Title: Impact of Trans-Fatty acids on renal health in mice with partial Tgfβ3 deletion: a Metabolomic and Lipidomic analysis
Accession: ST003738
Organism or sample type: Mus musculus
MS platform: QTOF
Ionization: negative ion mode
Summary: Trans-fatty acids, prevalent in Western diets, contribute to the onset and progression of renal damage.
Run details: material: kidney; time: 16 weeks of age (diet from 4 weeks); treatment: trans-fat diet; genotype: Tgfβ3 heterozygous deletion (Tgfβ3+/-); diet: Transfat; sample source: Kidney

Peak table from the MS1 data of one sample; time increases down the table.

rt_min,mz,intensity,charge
17.31,885.626,9.4e2,-
17.33,980.523,1.3e3,-
17.33,848.655,1.1e3,-
17.33,693.439,1.0e3,-
17.33,921.485,1.0e3,-
17.33,762.432,9.7e2,-
17.33,924.937,8.7e2,-
17.35,912.535,2.4e3,-
17.36,253.919,1.6e3,-
17.36,922.488,1.2e3,-
17.36,972.599,9.7e2,-
17.38,90.998,1.0e3,-
17.38,1337.868,8.7e2,1
17.38,144.992,8.7e2,-
17.40,967.101,1.1e3,-
17.43,858.525,2.0e3,-
17.43,320.887,1.0e3,-
17.45,607.039,9.1e2,-
17.46,847.652,2.1e3,-
17.46,90.905,1.1e3,-
17.48,991.633,1.6e3,-
17.48,1022.178,9.1e2,1
17.50,923.647,3.4e3,1
17.50,828.094,1.4e3,-
17.50,1036.157,1.3e3,1
17.50,447.976,1.2e3,-
17.50,926.604,1.1e3,-
17.50,814.400,9.6e2,-
17.51,805.504,9.8e2,-
17.53,743.450,1.1e3,-
17.53,619.586,1.1e3,-
17.53,761.510,1.0e3,-
17.53,145.897,9.7e2,-
17.53,812.660,9.4e2,-
17.53,1028.590,9.0e2,-
17.53,779.504,8.7e2,-
17.55,968.101,1.4e3,1
17.55,1041.125,1.3e3,-
17.55,293.987,1.2e3,-
17.55,926.511,1.0e3,-
